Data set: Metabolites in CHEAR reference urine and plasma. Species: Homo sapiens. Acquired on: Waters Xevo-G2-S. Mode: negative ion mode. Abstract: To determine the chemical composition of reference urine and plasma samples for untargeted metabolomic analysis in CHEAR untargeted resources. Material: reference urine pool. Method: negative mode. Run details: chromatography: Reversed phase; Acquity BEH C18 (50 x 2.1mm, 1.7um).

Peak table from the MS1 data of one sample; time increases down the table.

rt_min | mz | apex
2.73 | 405.174 | 5.5e3
2.73 | 505.007 | 3.2e3
2.75 | 357.084 | 3.2e4
2.75 | 151.026 | 2.7e4
2.75 | 196.811 | 2.5e4
2.75 | 200.805 | 1.6e4
2.75 | 203.799 | 1.3e4
2.75 | 403.161 | 8.8e3
2.75 | 361.150 | 8.4e3
2.75 | 401.145 | 7.5e3
2.75 | 207.837 | 4.6e3
2.75 | 205.839 | 4.4e3
2.75 | 125.873 | 3.9e3
2.75 | 263.103 | 3.4e3
2.75 | 619.010 | 3.4e3
2.77 | 134.865 | 2.8e4
2.77 | 132.867 | 2.5e4
2.77 | 176.836 | 2.5e4
2.77 | 257.078 | 2.2e4
2.77 | 307.103 | 1.4e4
2.77 | 136.862 | 1.1e4
2.77 | 221.067 | 1.1e4
2.77 | 131.035 | 9.2e3
2.77 | 173.842 | 8.3e3
2.77 | 175.840 | 8.2e3
2.77 | 275.071 | 4.9e3
2.77 | 250.992 | 4.1e3
2.77 | 218.990 | 4.0e3
2.78 | 252.989 | 2.6e4
2.78 | 446.995 | 2.5e4
2.78 | 343.067 | 1.5e4
2.78 | 135.895 | 1.5e4
2.78 | 157.863 | 1.2e4
2.78 | 483.007 | 3.4e3
2.80 | 164.057 | 2.0e4
2.80 | 490.728 | 1.1e4
2.80 | 564.661 | 8.4e3
2.80 | 638.593 | 7.6e3
2.80 | 640.594 | 6.5e3
2.80 | 566.656 | 5.9e3
2.80 | 492.724 | 5.5e3
2.82 | 364.044 | 1.7e4
2.82 | 623.816 | 1.7e4
2.82 | 549.884 | 1.6e4
2.82 | 473.954 | 1.4e4
2.82 | 547.886 | 1.4e4
2.82 | 625.815 | 1.1e4
2.82 | 410.051 | 4.4e3
2.84 | 1012.082 | 2.5e4
2.84 | 934.150 | 1.9e4
2.84 | 269.055 | 1.7e4
2.84 | 786.296 | 1.7e4
2.84 | 488.553 | 1.2e4
2.84 | 786.265 | 1.2e4
2.84 | 744.322 | 1.2e4
2.84 | 773.681 | 1.1e4
2.84 | 1014.080 | 1.0e4
2.84 | 475.950 | 1.0e4
2.84 | 699.746 | 8.9e3
2.84 | 924.163 | 8.2e3
2.84 | 551.881 | 7.7e3
2.84 | 926.851 | 5.6e3
2.84 | 697.732 | 5.4e3
2.84 | 714.356 | 5.2e3
2.84 | 888.886 | 5.2e3
2.84 | 1149.633 | 4.0e3
2.86 | 817.256 | 3.3e4
2.86 | 819.255 | 3.1e4
2.86 | 552.498 | 3.1e4
2.86 | 1155.947 | 3.0e4
2.86 | 1078.018 | 2.7e4
2.86 | 112.896 | 2.7e4
2.86 | 816.258 | 2.7e4
2.86 | 1042.052 | 2.6e4
2.86 | 562.485 | 2.5e4
2.86 | 1041.054 | 2.4e4
2.86 | 860.216 | 2.4e4
2.86 | 404.633 | 2.3e4
2.86 | 187.038 | 2.3e4
2.86 | 1149.953 | 2.3e4
2.86 | 926.158 | 2.3e4
2.86 | 626.432 | 2.2e4
2.86 | 1040.055 | 2.1e4
2.86 | 1116.984 | 2.0e4
2.86 | 338.689 | 1.9e4
2.86 | 700.364 | 1.9e4
2.86 | 850.228 | 1.8e4
2.86 | 1076.023 | 1.8e4
2.86 | 1044.050 | 1.8e4
2.86 | 968.117 | 1.8e4
2.86 | 965.117 | 1.3e4
2.86 | 184.832 | 1.3e4
2.86 | 182.834 | 1.2e4
2.86 | 412.622 | 1.2e4
2.86 | 964.122 | 1.1e4
2.86 | 774.304 | 9.4e3
2.86 | 1046.050 | 9.2e3
2.86 | 741.330 | 8.6e3
2.86 | 936.153 | 8.6e3
2.86 | 189.035 | 7.5e3
2.86 | 198.924 | 7.5e3
2.86 | 264.756 | 7.0e3
2.86 | 996.095 | 7.0e3
2.86 | 186.829 | 5.4e3
2.86 | 714.332 | 4.3e3
2.87 | 983.158 | 8.5e3
2.89 | 362.030 | 1.7e4
2.89 | 621.814 | 8.6e3
2.91 | 201.124 | 1.9e4
2.91 | 615.200 | 1.7e4
2.91 | 300.040 | 1.1e4
2.91 | 227.044 | 1.1e4
2.91 | 138.020 | 4.0e3
2.92 | 196.029 | 3.2e4
2.92 | 279.039 | 3.1e4
2.92 | 180.055 | 2.7e4
2.92 | 318.994 | 2.5e4
2.92 | 382.101 | 2.0e4
2.92 | 182.048 | 1.8e4
2.92 | 157.863 | 1.3e4
2.92 | 156.866 | 7.9e3
2.92 | 151.874 | 4.9e3
2.92 | 365.020 | 4.0e3
2.92 | 229.042 | 3.8e3
2.94 | 205.036 | 2.9e4
2.94 | 487.132 | 2.7e4
2.94 | 135.895 | 2.1e4
2.94 | 147.030 | 2.0e4
2.94 | 85.029 | 1.8e4
2.94 | 154.998 | 1.2e4
2.94 | 283.069 | 1.2e4
2.94 | 285.073 | 1.0e4
2.94 | 523.110 | 1.0e4
2.94 | 132.900 | 8.9e3
2.94 | 303.085 | 8.1e3
2.94 | 137.892 | 7.3e3
2.94 | 357.083 | 6.9e3
2.94 | 110.025 | 6.2e3
2.94 | 130.997 | 4.6e3
2.94 | 99.926 | 3.4e3
2.96 | 134.865 | 3.2e4
2.96 | 245.044 | 2.8e4
2.96 | 309.119 | 2.6e4
2.96 | 132.868 | 2.5e4
2.96 | 301.057 | 2.1e4
2.96 | 217.030 | 1.8e4
2.96 | 301.021 | 1.6e4
2.96 | 136.863 | 1.1e4
2.96 | 161.045 | 9.1e3
2.96 | 195.050 | 8.6e3
2.96 | 113.024 | 8.4e3
2.96 | 221.067 | 7.8e3
2.96 | 149.045 | 7.5e3
2.96 | 117.019 | 4.1e3
2.97 | 198.808 | 2.8e4
2.97 | 196.811 | 2.0e4
2.97 | 175.840 | 1.8e4
2.97 | 173.843 | 1.7e4
2.97 | 270.960 | 1.5e4
2.97 | 200.805 | 1.4e4
2.97 | 203.799 | 1.1e4
2.97 | 170.848 | 7.4e3
2.97 | 178.834 | 6.1e3
2.97 | 599.225 | 4.4e3
2.97 | 384.049 | 4.3e3
3.01 | 355.036 | 1.7e4
3.01 | 377.017 | 5.8e3
3.01 | 866.416 | 5.3e3
3.01 | 334.791 | 4.6e3
3.02 | 1032.256 | 3.3e4
3.02 | 765.446 | 3.2e4
3.02 | 624.546 | 3.1e4
3.02 | 974.299 | 3.0e4
3.02 | 650.528 | 3.0e4
3.02 | 766.445 | 3.0e4
3.02 | 566.584 | 2.9e4
3.02 | 764.447 | 2.7e4
3.02 | 740.464 | 2.7e4
3.02 | 825.404 | 2.7e4
3.02 | 966.307 | 2.7e4
3.02 | 448.669 | 2.6e4
3.02 | 1086.217 | 2.6e4
3.02 | 330.754 | 2.6e4
3.02 | 858.383 | 2.6e4
3.02 | 767.444 | 2.5e4
3.02 | 1146.173 | 2.5e4
3.02 | 1144.177 | 2.3e4
3.02 | 590.570 | 2.2e4
3.02 | 732.472 | 2.2e4
3.02 | 822.407 | 2.2e4
3.02 | 651.529 | 2.1e4
3.02 | 454.704 | 2.1e4
3.02 | 452.707 | 2.0e4
3.02 | 1000.279 | 2.0e4
3.02 | 940.327 | 2.0e4
3.02 | 591.570 | 1.9e4
3.02 | 589.573 | 1.9e4
3.02 | 388.713 | 1.9e4
3.02 | 1090.216 | 1.8e4
3.02 | 1024.268 | 1.8e4
